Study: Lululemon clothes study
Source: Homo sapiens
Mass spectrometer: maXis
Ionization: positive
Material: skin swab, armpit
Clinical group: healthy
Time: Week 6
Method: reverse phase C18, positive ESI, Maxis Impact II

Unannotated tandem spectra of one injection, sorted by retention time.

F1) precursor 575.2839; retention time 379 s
```text
575.2858,100.00
573.3459,18.77
568.7789,5.11
456.3387,14.11
455.3321,11.11
415.2355,4.96
269.1912,4.96
177.0504,4.96
175.0896,6.01
112.0799,5.55
```

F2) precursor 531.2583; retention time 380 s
```text
531.2549,100.00
529.3149,17.60
497.3378,13.02
451.3663,14.44
395.9146,12.32
387.2410,22.18
296.0850,12.67
265.1354,13.02
233.1703,12.67
177.1086,11.97
```

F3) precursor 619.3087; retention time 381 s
```text
619.3090,100.00
617.3646,4.58
539.3530,4.98
501.5817,5.88
500.3630,5.18
499.3592,14.54
468.1713,3.69
319.2221,4.38
283.0862,4.08
205.1287,3.88
```

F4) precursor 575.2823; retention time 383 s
```text
575.2861,100.00
573.3896,11.89
573.2925,10.72
552.3105,7.46
495.3172,10.25
401.2506,8.62
361.2518,7.46
227.1343,7.46
110.0693,10.96
108.0872,7.46
```

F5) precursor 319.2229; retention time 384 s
```text
319.2231,100.00
276.1892,15.82
254.1360,24.49
247.0649,14.28
241.1718,16.83
233.0002,17.35
191.1859,15.31
139.1104,15.82
125.1336,14.28
99.1197,16.32
```

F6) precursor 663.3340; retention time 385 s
```text
663.3356,100.00
661.4405,4.18
661.3966,3.19
660.4190,3.12
583.4401,2.76
544.3852,5.88
543.3865,19.14
365.2326,2.62
363.2646,2.98
191.1581,2.76
```

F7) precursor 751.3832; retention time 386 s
```text
751.3905,100.00
749.4522,7.39
749.3438,4.23
748.3676,4.46
672.4938,5.87
649.4547,5.40
632.4357,4.46
631.4375,13.15
602.8430,4.34
376.1909,4.23
```

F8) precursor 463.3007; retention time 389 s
```text
463.2997,100.00
428.2081,22.63
424.2693,23.35
414.2830,21.90
386.1952,21.90
316.1235,21.17
259.2022,20.43
257.2277,24.08
192.0899,29.93
127.1442,26.27
```

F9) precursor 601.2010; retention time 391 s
```text
601.2050,100.00
599.2853,13.20
517.3764,13.20
479.1630,12.84
319.2230,13.89
303.3220,12.84
293.2277,11.11
233.0769,23.61
193.1268,10.42
187.1379,12.50
```

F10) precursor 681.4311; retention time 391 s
```text
681.4332,100.00
679.4171,79.79
679.3506,19.64
521.2997,23.80
519.3087,20.24
467.2112,19.64
375.2423,21.42
235.1729,21.42
225.1071,19.04
195.1135,19.64
```

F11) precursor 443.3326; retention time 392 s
```text
443.3312,100.00
441.2384,15.87
436.8112,15.38
332.1789,17.31
287.1451,15.87
256.1786,16.35
244.1844,15.87
233.1099,20.68
165.1325,16.82
133.0867,14.90
```

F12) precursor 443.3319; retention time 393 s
```text
443.3354,100.00
435.6750,13.82
362.1795,12.19
329.6895,16.66
300.2701,12.60
289.1671,11.79
277.1366,12.19
273.1770,12.19
141.1637,12.19
111.1290,11.79
```

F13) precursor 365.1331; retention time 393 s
```text
365.1364,100.00
363.2636,21.31
363.2149,31.96
343.1454,22.13
301.1427,22.95
299.1531,22.95
249.1584,21.31
236.0805,22.13
201.1567,20.50
111.1164,22.95
```

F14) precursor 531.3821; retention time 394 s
```text
531.3850,100.00
529.3489,14.90
529.2758,10.87
507.4929,18.95
317.2046,12.11
242.2832,11.18
227.1251,9.63
227.0140,10.25
133.0899,14.28
121.1031,12.73
```

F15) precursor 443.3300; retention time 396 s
```text
443.3355,100.00
437.1977,7.02
425.3327,11.78
356.2236,6.77
351.6976,7.02
345.0257,7.52
273.2548,6.77
219.0939,7.77
143.0677,7.27
97.1017,7.52
```

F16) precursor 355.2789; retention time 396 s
```text
355.2838,100.00
353.2672,21.06
353.1687,21.72
281.1492,22.36
245.0780,21.72
209.0797,17.10
208.1765,16.44
183.7964,21.06
172.9984,17.76
107.0894,16.44
```

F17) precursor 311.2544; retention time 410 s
```text
311.2542,100.00
309.1310,10.05
297.1512,13.10
287.1543,10.48
275.2430,9.17
225.1870,11.35
179.1070,9.61
149.1598,10.48
131.9629,9.17
95.0889,14.42
```

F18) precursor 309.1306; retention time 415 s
```text
309.1302,100.00
307.2497,11.24
292.0891,11.65
291.2355,10.44
233.1915,14.05
191.1086,11.65
136.0874,8.84
117.0697,10.44
105.0384,13.26
81.0660,11.24
```

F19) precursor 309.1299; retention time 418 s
```text
309.1305,100.00
307.2302,14.34
269.2925,13.15
262.1798,9.96
225.1336,12.35
211.0684,12.35
129.0941,10.36
121.1031,11.95
107.0832,10.75
95.0890,11.55
```

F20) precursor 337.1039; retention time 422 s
```text
337.1035,100.00
335.2598,13.39
325.1994,14.17
320.1803,18.12
317.1798,15.75
307.0231,20.47
294.2068,18.12
271.0241,15.75
263.0835,15.75
125.0177,16.54
```

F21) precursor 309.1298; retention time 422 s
```text
309.1297,100.00
303.1851,10.71
275.2666,12.70
266.2033,10.71
218.8758,11.11
165.1655,13.49
163.1117,14.28
159.1279,16.27
147.1168,9.92
95.0891,9.12
```

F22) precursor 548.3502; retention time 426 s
```text
548.3576,100.00
546.3975,17.50
546.2679,14.78
545.8707,13.62
545.4019,30.74
437.2314,12.84
331.2646,14.01
327.2211,12.84
279.1562,13.62
89.0648,15.17
```

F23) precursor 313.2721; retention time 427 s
```text
313.2740,100.00
311.2545,32.86
294.2442,20.98
276.2619,15.38
273.1526,18.18
221.1532,20.28
217.1233,18.88
195.1743,13.99
141.0170,13.99
95.0832,26.56
```

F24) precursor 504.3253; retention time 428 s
```text
504.3280,100.00
502.3745,20.59
501.8122,14.37
501.3763,22.77
493.8281,12.46
270.2999,11.38
210.1175,10.30
97.0975,10.03
91.0756,9.75
89.0617,15.72
```

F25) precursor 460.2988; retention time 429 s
```text
460.2992,100.00
458.3527,30.20
457.3494,11.63
449.8351,10.52
351.1987,10.06
276.1759,8.72
127.1473,12.08
89.0631,8.28
86.1088,8.72
83.0885,8.06
```

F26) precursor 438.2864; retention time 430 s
```text
438.2881,100.00
436.7824,13.13
435.7791,14.23
405.8026,15.33
329.6786,12.04
329.1905,20.80
312.0860,14.60
210.1147,14.97
188.1033,12.77
133.0872,30.66
```

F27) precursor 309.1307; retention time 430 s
```text
309.1315,100.00
290.2033,15.44
276.0832,9.83
237.2323,11.23
161.0858,11.23
161.0605,8.42
149.1308,8.77
135.0533,9.12
125.0956,8.77
81.0696,9.12
```

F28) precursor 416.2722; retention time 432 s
```text
416.2745,100.00
414.3226,36.35
412.7401,32.57
388.9081,21.97
323.1482,28.78
293.2168,26.51
210.1145,32.57
197.2245,26.51
195.1214,21.97
103.0781,26.51
```

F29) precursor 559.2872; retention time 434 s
```text
559.2886,100.00
557.3658,5.09
544.6371,5.09
464.2830,5.72
439.3345,6.20
436.2732,5.09
327.1627,7.15
239.0976,5.56
121.0964,4.93
101.0740,5.25
```

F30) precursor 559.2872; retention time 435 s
```text
559.2884,100.00
557.3829,13.64
479.3946,18.18
479.3559,22.73
391.2837,15.45
341.2662,15.00
340.2185,13.64
262.1522,15.45
234.1229,16.37
117.0912,16.37
```

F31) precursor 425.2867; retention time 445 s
```text
425.2880,100.00
423.1222,7.36
422.3033,9.51
419.2273,8.28
416.2234,7.98
389.3212,7.06
131.0543,10.13
117.0915,12.88
110.0672,9.81
80.9514,8.89
```

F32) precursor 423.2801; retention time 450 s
```text
423.2812,100.00
421.3435,17.65
420.7758,10.13
405.3568,14.05
283.1862,10.46
185.0755,10.78
133.0855,10.46
119.0800,9.48
99.1176,10.78
89.0608,10.46
```

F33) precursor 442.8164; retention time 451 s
```text
441.2305,100.00
434.3039,78.58
406.3602,78.58
290.9975,78.58
268.2116,73.83
221.1346,73.83
200.9984,78.58
163.1115,69.07
144.0769,73.83
85.1027,73.83
```

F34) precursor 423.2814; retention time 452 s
```text
423.2805,100.00
405.3647,33.79
231.1963,21.62
221.1426,22.97
173.1581,22.30
157.1994,21.62
118.0978,27.03
117.0939,25.68
89.0628,22.30
81.0338,22.30
```

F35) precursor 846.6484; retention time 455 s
```text
846.6497,100.00
289.2306,3.89
249.2036,3.82
231.1924,6.87
176.1347,4.43
175.1314,3.67
173.1534,39.38
117.0918,8.55
116.1152,5.42
115.1124,14.81
```

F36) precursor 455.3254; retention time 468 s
```text
427.3132,16.33
291.2169,22.63
233.1709,20.35
231.1968,29.81
214.1514,21.20
175.1314,63.33
173.1541,100.00
117.0918,93.99
115.1120,63.92
81.0315,68.46
```

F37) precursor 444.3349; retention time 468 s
```text
442.3555,37.43
427.3630,45.02
411.3941,21.06
291.2172,27.49
233.1777,53.81
175.1323,100.00
173.1553,29.25
117.0915,94.73
115.1116,19.30
99.0820,29.83
```

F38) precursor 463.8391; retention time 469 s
```text
383.3085,34.52
369.2680,26.61
331.1989,38.84
329.1977,31.67
249.2167,26.61
231.0888,38.84
185.1336,31.67
173.1545,100.00
117.0925,54.69
115.1124,82.03
```

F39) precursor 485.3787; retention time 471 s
```text
485.3807,100.00
474.2958,7.22
452.6675,8.02
446.2165,7.75
422.2899,6.95
239.1745,8.56
195.1573,8.02
173.1526,9.63
149.0966,8.29
109.1017,10.96
```

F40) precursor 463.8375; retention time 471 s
```text
460.7751,60.01
443.3209,54.54
214.1548,60.01
197.1348,54.54
193.0542,56.35
191.1607,67.29
117.1558,61.82
117.0930,100.00
115.1085,67.29
81.0323,58.20
```

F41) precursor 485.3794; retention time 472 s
```text
485.3779,100.00
483.3552,11.92
427.3218,10.60
405.3806,15.89
405.3547,10.93
405.3245,10.93
307.2387,12.25
272.1852,15.56
193.0845,10.60
173.1416,10.93
```

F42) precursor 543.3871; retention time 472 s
```text
543.3879,100.00
500.2472,17.22
473.2941,15.55
466.3979,17.22
377.2959,15.55
267.1555,17.22
264.1822,17.77
226.1202,18.88
217.1316,18.33
135.0391,21.11
```

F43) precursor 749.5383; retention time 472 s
```text
749.5353,100.00
707.4741,7.46
629.4549,9.59
541.4158,7.46
486.3457,6.61
433.2953,6.40
315.2242,6.40
301.1776,6.18
282.1545,7.68
251.2355,7.04
```

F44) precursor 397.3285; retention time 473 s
```text
397.3314,100.00
395.3635,15.94
381.3884,19.57
352.3697,21.74
267.1689,15.94
241.2209,16.66
201.0886,19.57
187.0230,24.63
123.0370,18.12
108.0725,19.57
```

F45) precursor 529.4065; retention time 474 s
```text
529.4042,100.00
467.3499,29.25
455.3537,22.34
389.2732,15.95
265.1642,19.68
253.2062,17.02
239.1438,15.95
187.1483,20.21
175.1380,30.32
117.0974,18.09
```

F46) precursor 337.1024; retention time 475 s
```text
337.1050,100.00
335.2304,15.38
331.2932,15.38
330.8946,14.20
249.1445,18.93
249.0470,18.35
241.1933,14.79
156.9922,15.38
115.9649,13.01
109.1019,15.38
```

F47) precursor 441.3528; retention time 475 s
```text
441.3562,100.00
439.3176,11.82
406.3965,12.24
324.1909,13.50
284.8174,11.82
179.1419,11.40
173.1371,11.40
153.0966,12.66
150.1393,10.55
123.1145,13.09
```

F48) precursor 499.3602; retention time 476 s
```text
499.3633,100.00
497.3466,27.59
496.8444,43.97
496.3482,40.53
495.8410,46.56
495.7996,28.44
382.2866,37.06
217.1438,26.73
143.0843,28.44
125.0600,31.03
```

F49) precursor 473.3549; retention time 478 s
```text
471.3760,21.66
291.2162,14.07
233.1734,28.15
175.1610,17.69
175.1327,100.00
173.1521,42.60
118.0961,19.86
117.0912,84.13
115.1128,90.23
115.0740,29.96
```

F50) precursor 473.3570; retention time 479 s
```text
471.3610,23.55
291.2206,18.38
234.1808,22.90
233.1726,23.88
191.1719,13.55
175.1324,51.27
173.1539,28.08
118.0950,28.08
117.0920,100.00
115.1120,30.96
```

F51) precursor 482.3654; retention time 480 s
```text
307.2414,11.84
291.2175,16.11
249.2050,15.38
233.1757,51.51
231.1938,30.40
175.1342,41.26
173.1529,100.00
117.0913,79.49
115.1121,78.86
81.0308,26.61
```

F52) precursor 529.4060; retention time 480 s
```text
529.4069,100.00
527.4132,4.80
526.3656,6.35
495.8369,9.44
495.5777,5.66
495.3366,13.89
435.2673,5.15
372.1539,4.97
327.2782,5.15
149.1210,6.17
```

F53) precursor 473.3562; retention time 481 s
```text
337.2499,25.63
233.1754,48.71
177.1669,24.35
175.1322,91.65
174.1396,24.35
173.1535,100.00
118.0928,35.25
117.0912,64.11
115.1106,61.52
115.0775,38.45
```

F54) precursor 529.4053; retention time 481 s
```text
529.4066,100.00
527.3511,24.34
496.3496,16.93
495.8300,14.28
467.3609,15.87
301.7211,14.28
249.1948,19.58
173.1529,18.52
111.0786,13.76
89.0534,15.34
```

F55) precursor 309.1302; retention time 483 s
```text
309.1291,100.00
307.1905,7.63
293.2135,9.75
288.8818,5.51
267.0553,10.17
249.2577,12.29
242.8663,11.02
238.0244,10.17
209.1286,11.02
132.1095,6.78
```

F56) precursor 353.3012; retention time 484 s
```text
353.3042,100.00
351.2141,13.94
349.1252,9.14
319.3078,13.46
314.2887,11.06
313.2939,13.46
307.2651,19.71
288.8581,9.61
143.1081,10.58
99.0641,11.06
```

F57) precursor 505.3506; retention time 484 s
```text
505.3508,100.00
503.3453,14.56
446.7179,13.11
427.3379,14.56
394.3034,14.56
346.7812,16.02
198.1346,17.48
161.0959,15.54
101.0922,16.02
89.0628,16.99
```

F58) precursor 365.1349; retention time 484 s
```text
365.1373,100.00
363.2793,18.10
363.2414,19.82
363.2089,27.59
349.2518,30.18
349.2108,21.56
347.3117,12.93
291.8851,22.41
227.1010,18.10
175.1318,23.28
```

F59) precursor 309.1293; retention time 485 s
```text
309.1333,100.00
293.1762,12.71
290.8926,9.39
276.8781,14.92
204.1334,11.60
191.1666,11.05
171.9679,18.24
133.0888,21.00
```

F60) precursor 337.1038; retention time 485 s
```text
337.1035,100.00
335.2198,11.96
333.9485,14.53
299.7045,5.13
261.2585,19.65
235.1574,21.36
191.1474,20.51
123.8936,11.11
```

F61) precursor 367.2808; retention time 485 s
```text
367.2820,100.00
365.2903,14.82
365.1353,31.86
322.9695,14.07
315.1049,22.22
233.0306,27.42
179.0621,20.74
123.1168,18.52
117.1130,25.20
81.0769,16.30
```

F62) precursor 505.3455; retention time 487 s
```text
505.3486,100.00
503.2910,9.94
481.3443,8.18
346.2548,9.36
231.1525,8.18
211.1320,8.48
173.1544,9.94
133.1048,10.24
118.0955,7.89
115.1140,15.21
```

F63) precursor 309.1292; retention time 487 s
```text
309.1298,100.00
307.1451,13.15
307.0509,9.72
275.2037,8.57
260.8594,10.28
200.8574,12.57
196.8612,9.14
```

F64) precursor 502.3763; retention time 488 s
```text
500.3951,47.97
291.2166,35.13
233.1742,47.29
216.9823,24.33
175.1330,82.42
173.1532,71.63
117.0912,100.00
115.1127,89.84
115.0787,35.82
101.0933,24.33
```

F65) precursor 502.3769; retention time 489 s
```text
233.1770,30.88
176.1365,11.52
175.1343,37.79
174.1567,11.52
173.1544,33.86
135.1019,10.37
118.0972,9.91
117.0914,100.00
116.1157,22.58
115.1123,35.25
```

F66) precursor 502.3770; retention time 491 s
```text
349.2637,13.89
291.2162,19.87
233.1742,45.73
176.1391,13.24
175.1318,67.29
174.1556,12.82
173.1549,49.15
117.0915,100.00
116.1156,14.53
115.1109,75.88
```

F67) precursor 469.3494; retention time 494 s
```text
469.3508,100.00
466.3803,7.01
450.3539,6.37
429.1035,6.05
393.3118,7.32
332.9921,7.64
309.0365,10.51
299.1429,5.73
240.2264,7.32
163.1143,12.74
```

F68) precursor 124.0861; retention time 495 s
```text
124.0891,100.00
124.0347,29.10
```

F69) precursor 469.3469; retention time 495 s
```text
469.3502,100.00
467.3951,11.58
467.3658,8.95
464.4978,7.89
453.3927,8.95
437.3597,10.00
424.7083,11.05
330.1884,17.37
320.8325,7.89
211.0971,12.63
```

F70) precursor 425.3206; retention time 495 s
```text
425.3249,100.00
407.3885,14.76
268.2722,14.21
267.2725,13.66
203.1669,14.76
202.1661,22.95
191.1691,14.21
163.1471,14.76
133.1024,18.58
125.0611,18.03
```

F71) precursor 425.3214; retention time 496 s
```text
425.3224,100.00
313.1386,13.73
284.2428,12.45
239.1100,11.59
191.1747,12.02
161.1362,14.16
135.1157,15.03
109.1268,11.59
109.1064,18.03
107.0724,14.16
```

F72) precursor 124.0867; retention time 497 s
```text
124.0877,100.00
121.5066,20.91
```

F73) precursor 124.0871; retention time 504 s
```text
124.0858,100.00
124.0353,13.92
123.9644,20.00
123.0923,42.60
```

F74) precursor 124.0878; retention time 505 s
```text
124.0873,100.00
123.3554,6.71
123.0924,15.44
123.0460,15.44
```

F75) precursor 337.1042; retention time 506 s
```text
337.0992,100.00
335.1867,31.57
321.3430,42.11
321.3192,27.64
268.2574,21.06
261.1103,34.20
201.1397,19.74
157.1269,31.57
139.1455,42.11
100.0736,31.57
```

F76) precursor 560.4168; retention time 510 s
```text
292.2174,16.56
233.1732,44.48
176.1365,26.46
175.1345,84.03
174.1590,18.31
173.1532,65.43
118.0956,16.56
117.0921,100.00
115.1113,43.90
115.0776,27.61
```

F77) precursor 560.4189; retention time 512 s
```text
349.2603,11.89
291.2173,12.83
233.1760,30.86
175.1336,81.98
173.1541,69.34
118.0949,14.81
117.0911,100.00
115.1124,61.72
115.0784,11.79
101.0963,17.63
```

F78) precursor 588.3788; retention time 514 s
```text
588.3768,100.00
586.8726,59.38
585.4092,51.56
584.9034,73.44
584.4133,51.56
227.1306,46.88
191.0184,54.69
175.1436,81.25
173.1526,70.31
117.0896,56.25
```

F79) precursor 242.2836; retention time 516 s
```text
242.2848,100.00
242.1930,15.00
241.1373,20.84
241.1117,24.17
```

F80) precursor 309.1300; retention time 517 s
```text
309.1285,100.00
307.2498,8.63
291.2560,13.20
282.8413,10.15
276.8713,6.60
242.8539,8.12
228.1677,11.17
212.0271,11.68
167.1421,10.66
140.9058,15.23
```

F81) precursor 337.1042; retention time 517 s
```text
337.1048,100.00
335.2239,11.60
319.1832,7.73
300.8155,13.81
```

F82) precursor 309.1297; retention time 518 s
```text
309.1315,100.00
305.9944,4.34
305.7923,3.47
293.1282,5.78
291.2083,6.65
259.8696,6.93
228.1165,8.09
227.1610,5.20
109.1039,6.65
101.0681,7.81
```

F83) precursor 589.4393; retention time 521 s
```text
291.2162,19.10
233.1765,32.42
175.1326,56.54
173.1534,65.97
173.1180,8.64
160.1468,6.65
117.0915,100.00
115.1124,42.09
115.0745,10.55
101.0968,8.29
```

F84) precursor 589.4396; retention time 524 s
```text
291.2163,18.33
233.1756,45.26
176.1362,11.02
175.1328,71.48
174.1566,11.94
173.1540,65.62
117.0909,100.00
115.1123,72.31
115.0755,12.74
101.0970,17.85
```

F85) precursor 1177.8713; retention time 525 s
```text
1177.8838,34.59
611.9128,16.59
523.3860,19.43
389.2497,16.59
365.2846,27.49
262.1989,16.59
231.1969,42.65
174.1578,21.33
173.1544,100.00
115.1138,33.64
```

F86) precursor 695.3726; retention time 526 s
```text
691.9809,10.60
676.4694,10.27
617.4606,12.25
612.9296,22.85
612.5978,11.26
612.4234,43.04
611.9223,99.66
611.4216,100.00
295.1533,10.27
208.8779,11.26
```

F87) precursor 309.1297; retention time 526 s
```text
309.1308,100.00
307.2185,5.55
291.2017,7.93
268.3065,9.00
239.1349,10.58
223.0974,8.20
197.0764,8.20
191.1060,5.55
162.9057,8.73
115.1193,5.03
```

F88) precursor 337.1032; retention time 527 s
```text
337.1039,100.00
333.7155,7.24
326.1553,11.84
261.1490,16.44
```

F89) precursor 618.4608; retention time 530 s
```text
291.2162,31.76
234.1803,13.98
233.1733,35.40
175.1333,100.00
173.1535,86.91
157.1221,15.06
117.0919,94.53
115.1118,79.83
115.0795,20.14
101.0946,21.59
```

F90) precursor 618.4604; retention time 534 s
```text
291.2173,21.45
233.1764,45.68
231.1958,18.54
176.1357,12.34
175.1332,82.42
173.1537,75.29
117.0913,100.00
115.1126,58.06
115.0756,14.67
101.0969,13.99
```

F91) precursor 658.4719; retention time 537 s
```text
243.1753,13.79
233.1759,24.93
231.1972,17.81
214.1573,14.25
185.1316,11.13
175.1335,35.45
174.1603,10.39
173.1534,100.00
117.0921,34.72
115.1116,47.19
```

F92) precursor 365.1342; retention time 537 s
```text
365.1327,100.00
363.2641,16.38
363.1671,25.00
243.0960,24.13
198.9427,21.56
197.0707,17.24
190.9573,12.07
121.9549,21.56
117.0913,21.56
```

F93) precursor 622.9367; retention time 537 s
```text
451.3852,26.93
365.7925,30.76
291.2148,36.16
251.1887,31.54
233.1791,67.68
173.1522,100.00
117.0898,62.30
115.1107,59.23
115.0766,36.91
101.0942,49.22
```

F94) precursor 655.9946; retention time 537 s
```text
429.2823,23.74
233.1754,32.42
231.1960,39.38
214.1531,19.30
175.1318,42.29
174.1553,28.00
173.1535,97.90
117.0914,37.06
115.1127,100.00
101.0958,35.91
```

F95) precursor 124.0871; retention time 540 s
```text
124.5415,4.40
124.0877,100.00
124.0552,21.39
123.0955,37.74
```

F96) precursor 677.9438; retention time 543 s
```text
675.9448,66.67
675.4497,66.67
337.1003,54.30
309.2291,62.97
249.0652,72.85
233.1747,51.85
173.1536,100.00
117.0903,95.03
115.1121,74.06
101.0963,64.18
```

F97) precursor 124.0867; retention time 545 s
```text
124.1153,27.20
124.0864,100.00
124.0329,23.21
123.9645,10.40
123.0947,26.39
```

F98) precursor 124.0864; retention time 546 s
```text
124.0882,100.00
107.0604,5.30
```

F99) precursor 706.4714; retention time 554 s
```text
706.4709,100.00
704.5024,17.40
700.0103,11.71
387.2798,11.37
258.1675,16.39
233.1669,15.38
231.2048,11.71
173.1549,17.40
117.0912,16.39
115.1131,12.04
```

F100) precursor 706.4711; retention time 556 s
```text
706.4692,100.00
704.0018,23.22
686.4827,22.62
657.4871,19.64
564.0486,20.24
343.2301,22.02
233.1719,22.02
173.1567,19.64
115.1266,20.84
115.1108,19.04
```

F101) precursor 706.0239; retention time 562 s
```text
523.3909,25.39
349.2565,28.86
233.1726,36.16
231.1964,21.92
175.1330,44.24
174.1541,26.93
173.1529,87.70
117.0914,100.00
115.1123,73.10
101.0984,25.00
```

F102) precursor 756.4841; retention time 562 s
```text
756.4854,17.21
749.8533,4.21
729.5225,9.33
729.0059,12.88
728.5128,39.04
728.0062,80.66
727.5050,100.00
727.4226,4.86
188.0704,4.21
186.1255,5.39
```

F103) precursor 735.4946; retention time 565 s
```text
735.4938,100.00
733.0078,21.79
423.3467,20.51
309.0815,21.79
249.0587,20.51
217.1877,20.51
175.1422,23.72
173.1534,31.42
116.1149,25.63
115.1094,21.79
```

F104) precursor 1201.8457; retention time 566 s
```text
1165.8457,28.71
1090.4124,26.86
888.3954,21.30
822.9584,26.86
793.0142,21.30
728.5121,28.71
728.0742,27.78
728.0153,62.06
727.4963,100.00
309.0463,27.78
```

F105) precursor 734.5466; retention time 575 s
```text
465.3441,21.91
233.1726,48.97
231.1921,40.72
175.1339,100.00
174.1560,19.07
173.1532,99.76
117.0904,79.88
115.1127,66.99
115.0759,21.39
101.0964,20.10
```

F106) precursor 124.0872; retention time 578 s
```text
124.1641,7.33
124.1463,13.09
124.1153,13.61
124.0876,100.00
124.0288,14.14
123.0960,12.04
```

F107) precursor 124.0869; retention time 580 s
```text
124.0881,100.00
124.0575,10.08
124.0347,10.50
123.9555,7.56
123.0923,15.12
```

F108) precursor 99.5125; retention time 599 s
```text
98.0076,35.82
97.0296,69.14
97.0103,53.71
88.0236,100.00
88.0049,36.33
84.9446,29.35
79.0205,27.86
74.9368,22.89
```

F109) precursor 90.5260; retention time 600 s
```text
90.5250,39.53
88.0198,40.33
85.5201,29.03
79.0183,100.00
```
